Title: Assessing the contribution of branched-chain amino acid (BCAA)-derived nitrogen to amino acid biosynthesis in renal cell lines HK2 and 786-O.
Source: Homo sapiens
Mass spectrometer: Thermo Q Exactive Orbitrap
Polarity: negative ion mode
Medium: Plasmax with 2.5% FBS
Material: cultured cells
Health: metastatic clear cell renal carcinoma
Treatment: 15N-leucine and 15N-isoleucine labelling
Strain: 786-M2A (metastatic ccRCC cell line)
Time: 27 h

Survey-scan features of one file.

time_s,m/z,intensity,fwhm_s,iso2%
361,173.828,4.6e5,34,-
361,103.999,4.2e5,16,-
361,84.009,3.4e5,166,-
361,165.019,2.5e5,182,-
361,154.036,2.2e5,44,-
361,115.053,1.9e5,5,-
361,281.150,1.2e5,174,-
361,219.185,7.7e4,10,-
361,250.834,5.2e4,11,-
362,174.839,7.2e4,30,-
364,197.807,1.6e5,21,-
364,195.810,1.3e5,20,-
364,174.828,1.0e5,29,-
364,240.064,5.2e4,29,-
365,168.836,3.1e5,41,-
365,141.923,2.1e5,46,-
365,151.061,1.4e5,25,-
365,172.842,9.1e4,28,-
365,254.038,8.2e4,19,-
365,208.944,7.0e4,15,-
365,411.089,5.8e4,31,-
366,268.900,5.4e5,48,-
366,256.059,4.1e5,43,-
366,255.034,3.5e5,19,-
366,270.898,2.4e5,48,-
367,96.922,1.9e5,14,-
367,227.128,9.5e4,36,-
367,201.076,5.4e4,11,-
369,417.179,1.6e5,36,-
369,118.951,9.9e4,53,-
369,153.868,8.1e4,26,-
369,76.959,6.7e4,36,-
370,116.071,8.6e5,14,-
370,76.970,1.7e5,20,-
370,333.011,1.4e5,15,-
370,332.015,5.4e4,7,-
370,419.176,5.3e4,29,-
372,111.020,2.6e5,11,-
374,130.957,7.1e5,19,-
374,115.059,5.4e5,15,-
374,135.894,4.2e5,20,-
374,132.900,2.0e5,48,-
374,96.978,1.2e5,7,-
374,147.029,7.1e4,34,-
374,155.865,5.8e4,23,-
374,116.056,5.7e4,17,-
374,191.019,5.5e4,25,-
374,132.862,5.4e4,27,-
375,132.954,2.8e5,16,-
375,219.164,7.0e4,40,-
375,184.061,6.1e4,17,-
375,145.028,5.2e4,30,-
376,212.023,1.7e5,36,-
376,96.966,8.1e4,7,-
377,141.923,2.3e5,79,-
377,258.055,1.5e5,34,-
377,244.118,8.5e4,34,-
377,261.054,6.1e4,26,-
378,154.868,2.1e5,36,-
378,384.717,1.9e5,35,-
378,140.071,1.2e5,33,-
378,269.900,1.1e5,41,-
378,174.828,8.4e4,16,-
378,96.973,8.2e4,16,-
378,233.102,8.1e4,36,-
378,341.870,5.6e4,17,-
380,103.999,5.2e5,22,-
380,152.871,3.4e5,32,-
380,347.137,6.9e4,17,-
380,114.059,5.6e4,14,-
381,135.894,4.1e5,12,-
381,331.983,5.7e4,10,-
381,397.197,5.2e4,31,-
381,176.843,5.0e4,14,-
382,108.937,7.2e4,39,-
383,329.152,4.6e5,34,-
383,98.974,1.3e5,36,-
383,177.033,1.3e5,30,-
383,189.076,1.1e5,37,-
383,316.139,7.9e4,21,-
385,112.017,1.8e5,11,-
385,328.168,1.7e5,40,38
385,223.108,6.4e4,31,-
386,76.970,1.4e5,7,-
386,442.676,1.3e5,32,-
386,161.045,7.7e4,32,-
386,448.667,6.8e4,17,-
386,300.144,5.5e4,10,-
387,87.045,7.8e5,12,-
387,294.178,1.2e5,39,-
387,163.024,7.2e4,32,-
387,156.066,7.2e4,68,-
387,236.104,5.1e4,9,-
388,96.922,5.2e5,12,-
388,386.714,1.9e5,32,-
388,170.082,1.0e5,39,-
388,226.108,8.6e4,37,-
390,188.092,7.3e5,29,-
390,326.759,3.0e5,34,-
390,242.103,1.6e5,27,-
